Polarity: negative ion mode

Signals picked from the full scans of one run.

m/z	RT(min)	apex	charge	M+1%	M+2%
288.934	0.72	5.0e2	1	24	-
174.954	0.72	3.2e2	-	-	-
114.987	0.72	2.6e2	-	-	-
516.894	0.72	1.9e2	-	-	-
386.939	0.72	1.3e2	-	-	-
517.899	0.72	1.1e2	-	-	-
404.913	0.72	1.0e2	-	-	-
501.917	0.72	1.0e2	-	-	-
130.968	0.72	9.1e1	-	-	-
402.914	0.73	3.0e2	-	-	-
500.915	0.73	1.5e2	-	-	-
532.873	0.73	1.5e2	-	-	-
304.912	0.73	1.4e2	-	-	-
518.891	0.73	1.3e2	-	-	-
502.914	0.73	9.9e1	-	-	-
630.875	0.73	9.8e1	-	-	-
272.956	0.74	6.0e2	-	-	-
242.937	0.76	7.8e2	-	-	-
158.975	0.76	7.6e2	1	20	18
326.900	0.76	6.1e2	-	-	-
410.861	0.76	4.9e2	-	-	-
328.899	0.76	2.1e2	-	-	-
380.842	0.77	8.4e2	-	-	-
548.762	0.77	7.2e2	-	-	-
632.723	0.77	5.5e2	-	-	-
634.722	0.77	3.0e2	-	-	-
198.922	0.77	8.9e1	-	-	-
296.879	0.78	1.1e3	-	-	-
464.802	0.78	6.9e2	-	-	-
716.684	0.78	4.9e2	-	-	-
212.920	0.78	4.4e2	-	-	-
298.880	0.78	2.8e2	-	-	-
112.985	0.78	2.8e2	-	-	-
382.841	0.78	2.8e2	-	-	-
466.800	0.78	2.6e2	-	-	-
280.907	0.78	1.7e2	-	-	-
806.599	0.79	8.3e2	-	-	-
890.564	0.79	5.8e2	-	-	-
722.642	0.79	5.4e2	-	-	-
892.560	0.79	4.2e2	-	-	-
130.958	0.79	2.6e2	-	-	-
128.957	0.79	2.5e3	-	-	-
638.679	0.79	5.6e2	-	-	-
554.719	0.79	4.7e2	-	-	-
896.525	0.79	3.7e2	-	-	-
640.677	0.79	3.3e2	-	-	-
730.599	0.79	3.1e2	-	-	-
333.058	0.80	2.7e2	-	-	-
544.703	0.80	1.2e2	-	-	-
538.744	0.80	1.1e2	-	-	-
187.995	0.82	7.9e2	-	-	-
104.032	0.82	7.1e2	-	-	-
118.930	0.82	6.4e2	-	-	-
145.059	0.83	6.3e2	-	-	-
131.044	0.83	4.2e2	-	-	-
173.102	0.83	3.8e2	-	-	-
162.935	0.85	4.4e3	1	1	10
146.965	0.85	5.8e2	-	-	-
364.839	0.85	8.3e2	-	-	-
740.627	0.85	4.0e2	-	-	-
639.676	0.85	3.4e2	-	-	-
538.724	0.85	2.9e2	-	-	-
263.887	0.85	2.4e2	-	-	-
366.842	0.85	2.0e2	-	-	-
132.029	0.85	2.0e2	-	-	-
437.771	0.85	9.2e1	-	-	-
399.819	0.86	1.5e2	-	-	-
146.044	0.87	2.2e2	-	-	-
209.041	0.87	1.1e2	-	-	-
259.024	0.87	9.5e1	-	-	-
245.041	0.89	1.5e2	-	-	-
703.945	0.89	9.9e1	-	-	-
165.039	0.90	1.2e2	-	-	-
316.738	0.91	4.1e2	-	-	-
318.739	0.91	2.1e2	-	-	-
135.028	0.91	1.0e2	-	-	-
603.000	0.93	2.1e2	-	-	-
606.068	0.94	1.6e2	-	-	-
565.044	0.95	6.4e2	1	18	5
425.077	0.95	2.0e2	-	-	-
267.072	0.95	1.1e2	-	-	-
1262.217	0.96	2.5e2	-	-	-
920.105	0.96	2.2e2	-	-	-
1297.207	0.96	1.7e2	1	45	-
575.007	0.96	1.7e2	-	-	-
126.905	0.96	1.5e2	-	-	-
540.033	0.96	1.5e2	-	-	-
263.891	0.96	1.4e2	-	-	-
917.129	0.96	1.4e2	-	-	-
404.093	0.96	5.8e3	-	-	-
439.072	0.96	3.8e3	-	-	-
1161.263	0.96	1.2e3	1	47	28
379.081	0.96	9.6e2	1	12	-
405.107	0.96	9.5e2	1	29	-
1503.382	0.96	8.6e2	1	57	36
819.144	0.96	7.1e2	1	43	25
469.017	0.96	1.8e2	-	-	-
1845.496	0.96	1.5e2	-	-	-
605.173	0.96	1.0e2	-	-	-
683.215	0.97	3.5e3	1	24	8
377.077	0.97	2.3e3	-	-	-
781.194	0.97	1.7e3	1	28	-
584.191	0.97	8.4e2	-	-	-
242.076	0.97	7.7e2	1	14	-
732.196	0.97	5.9e2	-	-	-
342.110	0.97	5.8e2	-	-	-
440.084	0.97	5.2e2	-	-	-
1123.312	0.97	4.7e2	1	42	-
179.053	0.97	4.7e2	-	-	-
721.192	0.97	3.9e2	-	-	-
1088.336	0.97	2.8e2	-	-	-
926.307	0.97	2.7e2	-	-	-
736.135	0.97	2.1e2	-	-	-
622.147	0.97	1.8e2	-	-	-
964.265	0.97	1.2e2	-	-	-
442.065	0.97	9.1e1	-	-	-
453.089	0.97	9.0e1	-	-	-
845.272	0.98	5.9e2	-	-	-
718.152	0.98	4.5e2	-	-	-
943.249	0.98	3.7e2	-	-	-
441.077	0.98	2.4e2	-	-	-
224.067	0.98	9.4e1	-	-	-
601.126	0.99	1.6e3	1	22	-
566.151	0.99	1.5e3	1	24	-
209.061	0.99	1.3e3	-	-	-
503.157	0.99	1.0e3	1	22	-
539.135	0.99	4.1e2	-	-	-
713.230	0.99	2.8e2	-	-	-
981.198	0.99	2.2e2	-	-	-
880.201	0.99	2.2e2	-	-	-
236.024	0.99	1.7e2	-	-	-
210.071	1.00	1.6e2	-	-	-
142.997	1.00	1.4e2	-	-	-
129.019	1.00	1.3e2	-	-	-
149.043	1.00	9.0e1	-	-	-
477.025	1.01	1.4e2	-	-	-
955.079	1.01	1.3e2	1	38	-
612.956	1.01	1.0e2	-	-	-
643.166	1.02	2.0e2	1	22	-
603.004	1.02	1.0e2	-	-	-
133.012	1.05	4.3e2	1	6	-
557.947	1.06	4.7e2	1	16	28
926.193	1.07	1.6e2	1	33	28
594.002	1.07	1.2e2	-	-	-
1018.940	1.07	2.1e2	1	30	45
566.047	1.07	9.5e1	-	-	-
883.009	1.08	1.7e3	1	30	40
1344.002	1.08	2.1e2	1	47	80
887.002	1.08	1.3e2	1	38	-
425.029	1.09	2.5e2	-	-	-
771.939	1.11	9.2e1	-	-	-
297.929	1.12	9.4e1	-	-	-
115.000	1.12	4.7e2	1	8	-
175.020	1.14	8.5e2	-	-	-
403.966	1.14	1.5e2	1	28	-
176.027	1.14	9.2e1	-	-	-
636.011	1.15	2.2e2	-	-	-
650.969	1.15	1.1e2	1	36	-
636.006	1.16	2.1e2	-	-	-
426.019	1.20	1.5e2	1	21	-
501.980	1.20	1.4e2	1	19	-
424.020	1.21	1.7e3	-	-	-
423.029	1.21	1.6e3	-	-	-
845.052	1.21	6.0e2	1	31	39
358.024	1.21	5.5e2	-	-	-
1306.044	1.21	1.5e2	1	53	69
887.008	1.21	1.3e2	-	-	-
897.970	1.22	1.1e2	1	44	39
438.019	1.31	1.4e2	1	20	19
337.073	1.33	5.7e2	-	-	-
338.081	1.34	9.7e1	-	-	-
306.077	1.38	1.3e2	-	-	-
358.987	1.45	2.7e2	-	-	-
666.066	1.46	5.3e2	-	-	-
272.085	1.46	5.2e2	-	-	-
667.074	1.46	3.8e2	1	46	30
344.030	1.46	3.5e2	-	-	-
307.080	1.46	3.4e2	-	-	-
359.993	1.46	2.4e2	-	-	-
338.066	1.46	1.3e2	-	-	-
613.163	1.46	1.3e2	-	-	-
306.066	1.47	1.9e3	-	-	-
969.183	1.47	4.8e2	-	-	-
254.076	1.47	3.4e2	-	-	-
651.111	1.47	3.3e2	-	-	-
308.075	1.47	2.1e2	1	11	-
143.044	1.47	1.8e2	-	-	-
210.087	1.47	1.7e2	1	14	-
128.033	1.47	1.6e2	-	-	-
613.151	1.47	1.4e2	1	28	-
179.047	1.47	1.2e2	-	-	-
160.006	1.47	1.1e2	-	-	-
705.033	1.47	1.1e2	-	-	-
288.065	1.48	2.1e2	-	-	-
637.113	1.48	1.4e2	-	-	-
404.043	1.48	1.3e2	-	-	-
970.185	1.50	2.1e2	-	-	-
847.138	1.50	1.7e2	-	-	-
540.049	1.52	1.0e3	1	20	6
191.020	1.54	9.9e1	-	-	-
